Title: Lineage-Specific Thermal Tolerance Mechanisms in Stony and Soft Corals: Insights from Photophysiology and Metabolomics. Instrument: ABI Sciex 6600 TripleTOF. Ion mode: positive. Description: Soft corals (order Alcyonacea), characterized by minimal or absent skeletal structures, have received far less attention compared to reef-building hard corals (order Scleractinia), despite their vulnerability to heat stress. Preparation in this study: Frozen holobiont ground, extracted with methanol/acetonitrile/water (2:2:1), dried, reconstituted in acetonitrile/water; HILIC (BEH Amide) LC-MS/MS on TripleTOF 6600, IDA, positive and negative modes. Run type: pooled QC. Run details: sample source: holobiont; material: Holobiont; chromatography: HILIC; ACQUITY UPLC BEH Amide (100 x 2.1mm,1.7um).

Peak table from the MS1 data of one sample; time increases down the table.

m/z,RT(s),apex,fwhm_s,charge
710.592,138,7.3e6,5,1
706.561,138,6.6e6,4,1
226.107,138,5.0e6,13,-
704.546,138,2.9e6,4,-
75.844,138,2.3e6,7,-
710.535,138,2.0e6,9,-
468.379,138,1.6e6,5,-
782.568,138,1.4e6,3,-
199.098,138,1.3e6,10,-
75.397,138,1.1e6,7,-
708.576,138,8.0e6,3,1
520.364,138,5.8e6,4,1
427.353,138,4.5e6,5,-
362.326,138,2.4e6,8,-
455.367,138,1.9e6,5,-
154.061,138,1.6e6,50,-
688.491,138,1.4e6,6,-
423.176,138,1.4e6,11,-
146.071,138,1.0e6,7,-
636.521,139,1.2e7,9,1
910.712,139,1.0e7,5,1
97.068,139,9.5e6,3,-
682.562,139,6.4e6,5,1
712.551,139,5.6e6,8,1
88.625,139,5.3e6,54,-
74.287,139,3.3e6,9,-
96.955,139,3.1e6,5,-
97.179,139,2.7e6,3,-
86.097,139,2.2e6,83,-
888.599,139,2.1e6,3,-
313.274,139,1.6e6,9,-
775.629,139,1.2e6,3,-
498.380,140,9.9e6,4,1
390.275,140,4.7e6,19,1
684.574,140,4.6e6,4,1
830.568,140,3.8e6,3,-
259.129,140,3.4e6,9,-
696.520,140,2.3e6,10,-
330.337,140,1.2e6,9,-
75.956,140,1.1e6,5,-
72.730,140,5.1e6,9,-
824.652,140,4.2e6,5,1
822.635,140,2.0e6,8,-
684.520,140,1.8e6,7,-
671.592,140,1.5e6,13,-
540.318,140,1.3e6,14,-
846.585,141,1.4e7,3,1
698.535,141,9.2e6,8,1
474.379,141,7.5e6,5,1
86.956,141,7.3e6,3,-
494.348,141,5.8e6,5,1
689.555,141,5.1e6,9,-
807.611,141,3.4e6,5,2
838.622,141,2.0e6,5,-
71.284,141,1.7e6,5,-
850.667,141,1.6e6,3,-
212.118,141,1.4e6,4,-
790.656,141,1.3e6,7,-
199.157,141,1.0e6,3,-
656.545,142,6.7e6,3,1
622.505,142,6.2e6,8,-
88.512,142,5.9e6,5,-
85.399,142,5.2e6,3,-
472.363,142,4.4e6,8,-
88.737,142,4.3e6,5,-
834.575,142,3.4e6,3,-
792.587,142,3.3e6,10,1
89.178,142,2.2e6,4,-
643.560,142,2.1e6,7,-
417.787,142,2.0e6,3,-
88.290,142,2.0e6,5,-
778.652,142,1.9e6,11,-
70.949,142,1.7e6,6,-
824.602,142,1.4e7,4,1
808.622,142,1.1e7,7,1
826.621,142,7.8e6,3,1
806.566,142,6.4e6,4,1
804.583,142,5.9e6,5,1
904.593,142,4.1e6,5,1
87.068,142,3.8e6,5,-
361.274,142,2.2e6,9,-
392.293,142,1.6e6,5,-
158.071,142,1.1e6,4,-
822.585,143,1.5e7,4,1
85.399,143,9.3e6,3,-
790.573,143,8.5e6,5,1
780.589,143,8.4e6,7,1
160.112,143,7.0e6,3,-
814.624,143,5.8e6,3,-
85.511,143,4.5e6,5,-
625.344,143,3.9e6,5,-
738.543,143,2.3e6,7,-
437.374,143,2.3e6,3,-
464.384,143,2.2e6,5,-
611.540,143,2.1e6,8,-
482.395,144,1.5e7,4,1
89.179,144,9.0e6,3,-
455.384,144,8.0e6,5,-
798.590,144,4.0e6,3,1
808.580,144,3.4e6,8,1
783.573,144,3.1e6,5,-
629.545,144,1.7e6,7,-
200.153,144,1.5e6,3,-
132.102,144,1.3e6,10,-
786.589,144,8.1e6,3,1
576.389,144,6.8e6,3,-
302.305,144,6.7e6,11,1
816.596,144,6.4e6,8,1
754.570,144,3.9e6,5,1
636.497,144,3.8e6,5,1
780.551,144,3.3e6,3,-
284.295,144,2.4e6,13,-
790.618,144,2.2e6,10,1
347.145,144,1.7e6,5,-
71.284,144,1.1e6,4,-
776.602,145,1.5e7,4,1
446.348,145,1.0e7,5,1
286.310,145,8.9e6,3,-
441.369,145,3.2e6,3,-
763.627,145,1.2e6,11,-
826.594,146,1.1e7,5,-
468.379,146,4.2e6,3,-
613.554,146,2.1e6,7,-
739.627,146,1.2e6,5,-
760.583,146,1.0e7,5,1
351.301,146,7.5e6,3,-
744.580,146,3.3e6,3,-
862.571,146,2.6e6,3,-
216.087,146,2.2e6,48,-
766.537,146,2.2e6,6,-
746.557,146,2.0e6,3,-
888.597,146,1.9e6,5,1
766.692,146,1.2e6,3,-
832.593,147,1.5e7,4,1
844.603,147,1.0e7,6,1
758.568,147,7.1e6,3,1
748.570,147,4.5e6,4,1
738.661,147,4.1e6,8,1
447.161,147,3.6e6,11,-
756.552,147,3.1e6,4,-
436.354,147,3.0e6,5,-
388.296,147,2.7e6,4,-
476.345,147,2.5e6,3,-
602.478,147,1.3e6,3,-
760.645,148,1.2e7,7,1
156.150,148,1.2e7,4,-
750.586,148,4.8e6,3,-
786.661,148,3.6e6,5,1
558.229,148,2.5e6,8,-
84.045,148,1.2e6,4,-
258.279,148,1.2e7,3,-
415.171,148,8.8e6,5,-
540.219,148,8.0e6,6,1
472.193,148,3.3e6,7,-
806.629,148,3.0e6,5,1
413.337,148,2.9e6,3,-
672.261,148,2.2e6,5,-
512.187,148,2.0e6,4,-
437.153,148,2.0e6,11,-
864.574,148,2.0e6,3,-
772.646,148,1.8e6,4,-
565.262,148,1.3e6,6,-
279.097,148,1.2e6,5,-
744.615,149,8.8e6,8,1
356.144,149,7.2e6,5,-
440.348,149,4.2e6,3,-
533.198,149,3.7e6,9,-
799.601,149,3.5e6,4,-
423.137,149,3.4e6,9,-
784.648,149,3.2e6,5,1
128.143,149,2.6e6,3,-
88.112,149,2.2e6,16,-
375.176,149,1.8e6,24,-
242.284,149,1.8e6,16,-
644.230,149,1.8e6,10,-
460.400,149,1.3e6,3,-
161.107,149,1.3e6,7,-
81.402,149,1.1e6,3,-
300.290,150,1.1e7,3,-
756.614,150,9.2e6,7,1
448.342,150,8.7e6,5,1
746.630,150,8.2e6,6,1
675.266,150,5.8e6,3,-
892.631,150,3.3e6,3,1
342.206,150,2.7e6,3,-
785.588,150,2.7e6,5,-
78.399,150,1.7e6,3,-
774.661,150,1.1e6,3,-
752.583,150,1.1e7,4,1
778.596,150,9.0e6,5,1
780.613,150,7.8e6,5,1
78.287,150,3.3e6,5,-
784.580,150,3.3e6,3,-
850.593,150,3.0e6,6,1
160.097,150,1.1e6,5,-
286.310,151,1.3e7,3,-
774.566,151,6.9e6,5,1
268.300,151,6.7e6,3,-
372.384,151,4.2e6,3,-
860.600,151,4.0e6,5,1
416.203,151,3.8e6,9,-
446.326,151,2.8e6,5,-
76.954,151,2.6e6,5,-
770.631,151,1.8e6,5,-
722.492,151,1.5e6,6,-
92.068,151,1.4e6,5,-
78.511,151,1.4e6,5,-
258.097,151,1.0e6,5,-
127.087,152,1.1e7,22,-
99.055,152,1.1e7,40,-
814.591,152,8.2e6,6,1
74.287,152,7.2e6,3,-
742.599,152,7.0e6,7,1
754.597,152,6.4e6,7,1
750.567,152,6.1e6,4,1
380.279,152,4.2e6,5,-
687.249,152,3.1e6,11,-
910.640,152,3.1e6,3,-
74.398,152,3.1e6,5,-
199.009,152,2.7e6,4,-
389.192,152,2.4e6,16,-
78.063,152,2.2e6,7,-
959.566,152,1.6e6,5,-
225.123,152,1.5e6,11,-
79.621,152,1.3e6,3,-
164.118,152,1.1e6,6,-
848.583,152,1.1e6,4,-
700.550,152,1.5e7,7,1
722.629,152,1.1e7,7,1
720.613,152,9.7e6,8,1
734.628,152,7.7e6,7,1
827.597,152,6.1e6,4,-
72.730,152,5.8e6,5,-
740.582,152,5.0e6,5,1
840.649,152,4.5e6,9,1
223.108,152,3.2e6,7,-
784.546,152,2.6e6,3,-
868.679,152,2.4e6,9,-
77.178,152,2.3e6,5,-
607.183,152,2.3e6,4,-
141.139,152,2.2e6,3,-
608.189,152,2.1e6,14,-
159.067,152,1.7e6,11,-
992.593,152,1.6e6,8,-
85.051,152,1.3e6,4,-
142.098,153,7.2e6,5,-
71.172,153,6.6e6,3,-
746.592,153,6.2e6,13,-
75.844,153,6.1e6,4,-
736.644,153,5.2e6,6,1
724.644,153,4.9e6,9,1
370.161,153,3.9e6,4,-
75.397,153,3.7e6,5,-
74.060,153,3.4e6,112,-
72.506,153,3.2e6,4,-
722.535,153,2.9e6,5,-
402.187,153,2.8e6,7,-
715.505,153,2.7e6,3,-
73.839,153,2.7e6,5,-
75.508,153,1.4e6,3,-
78.959,153,1.2e6,3,-
710.534,153,6.3e6,3,1
774.623,153,5.9e6,11,-
724.551,153,5.2e6,5,1
74.063,153,5.0e6,6,-
75.621,153,3.9e6,5,-
115.123,153,3.5e6,5,-
77.402,153,2.8e6,5,-
74.175,153,2.1e6,5,-
792.254,153,1.8e6,5,-
75.732,153,1.6e6,4,-
77.513,153,1.4e6,3,-
662.536,154,1.4e7,5,1
74.287,154,1.1e7,4,-
686.536,154,8.9e6,5,1
72.841,154,5.0e6,4,-
74.399,154,4.5e6,4,-
75.956,154,4.2e6,4,-
102.128,154,3.8e6,3,-
72.282,154,3.2e6,5,-
447.197,154,3.1e6,12,-
791.659,154,2.6e6,5,-
160.045,154,2.6e6,9,-
646.505,154,2.5e6,7,-
693.549,154,1.9e6,13,-
800.643,154,1.7e6,5,-
144.033,154,1.6e6,11,-
174.077,154,1.5e6,12,-
712.550,155,1.3e7,5,1
142.035,155,1.2e7,10,-
206.046,155,7.8e6,5,-
684.520,155,6.3e6,5,1
183.061,155,6.0e6,11,-
660.521,155,4.5e6,7,1
747.596,155,3.4e6,11,-
98.975,155,3.4e6,15,-
158.012,155,3.1e6,16,-
804.671,155,2.2e6,9,1
70.725,155,1.7e6,3,-
222.020,155,1.6e6,3,-
218.046,155,1.3e7,5,-
181.028,155,1.1e7,12,-
72.841,155,7.8e6,3,-
124.024,155,7.5e6,13,-
72.506,155,6.6e6,3,-
70.949,155,5.3e6,4,-
299.163,155,5.3e6,4,-
736.572,155,4.1e6,4,1
634.505,155,3.9e6,6,1
768.634,155,3.4e6,3,1
234.020,155,3.2e6,5,-
72.617,155,2.9e6,5,-
401.103,155,2.7e6,3,-
802.655,155,2.5e6,8,-
133.076,155,1.6e6,19,-
235.093,155,1.5e6,3,-
126.022,155,1.3e6,3,-
71.173,156,1.3e7,4,-
688.494,156,5.9e6,3,1
845.609,156,5.8e6,7,1
672.520,156,5.4e6,4,1
71.284,156,5.1e6,5,-
98.097,156,4.0e6,6,-
311.164,156,3.8e6,5,-
804.254,156,2.9e6,5,1
775.627,156,2.7e6,12,-
620.489,156,2.6e6,5,-
413.102,156,2.1e6,3,-
290.123,156,1.9e6,13,-
385.274,156,1.8e6,6,-
792.578,156,1.8e6,7,-
663.499,156,1.6e6,5,-
72.953,156,1.4e6,3,-
738.624,157,5.3e6,9,-
790.656,157,4.0e6,6,-
1002.614,157,2.8e6,5,1
71.060,157,2.7e6,5,-
830.590,157,2.5e6,5,-
751.627,157,2.4e6,8,-
788.640,157,1.6e6,7,-
201.088,157,1.3e6,3,-
458.177,157,7.4e6,3,-
661.483,157,3.5e6,5,-
760.608,157,2.6e6,9,-
772.609,157,2.5e6,13,-
662.418,157,2.1e6,3,-
159.017,157,1.7e6,18,-
1007.571,157,1.5e6,3,-
265.165,158,1.5e7,3,-
636.499,158,1.5e7,3,1
177.112,158,1.4e7,3,-
89.060,158,6.6e6,3,-
762.624,158,6.4e6,7,1
133.086,158,5.9e6,3,-
686.476,158,2.7e6,3,-
647.468,158,2.6e6,4,-
691.374,158,1.2e6,5,-
464.261,159,6.6e6,3,-
285.221,159,5.3e6,5,-
988.599,159,5.0e6,4,1
267.211,159,4.1e6,5,-
615.441,159,2.9e6,3,-
752.639,159,2.6e6,7,-
739.627,159,2.6e6,8,-
712.571,159,2.4e6,3,-
361.274,159,2.2e6,3,-
70.384,159,2.0e6,3,-
493.280,159,1.9e6,9,-
345.242,159,1.9e6,8,-
716.548,159,1.9e6,12,-
695.324,159,1.6e6,8,-
349.237,159,1.1e6,5,-
732.577,159,7.1e6,8,1
132.102,159,6.5e6,11,-
617.456,159,5.3e6,3,1
736.608,159,5.0e6,9,1
990.615,159,4.0e6,3,1
997.526,159,3.8e6,3,-
239.179,159,2.7e6,6,-
70.608,159,2.5e6,3,-
91.054,159,2.4e6,9,-
582.451,159,2.3e6,3,-
173.132,159,2.2e6,7,-
730.563,159,2.2e6,11,-
351.253,159,2.0e6,12,-
201.164,159,2.0e6,5,-
171.117,159,1.8e6,5,-
108.512,159,1.7e6,3,-
169.101,159,1.5e6,4,-
213.164,159,1.4e6,3,-
519.182,159,1.1e6,7,-
183.117,159,1.1e6,3,-
105.070,159,1.0e6,4,-
734.593,160,8.8e6,5,1
101.107,160,8.8e6,4,-
724.608,160,8.2e6,7,1
259.205,160,6.5e6,6,1
718.561,160,6.4e6,13,1
962.584,160,5.0e6,5,1
257.190,160,4.4e6,6,-
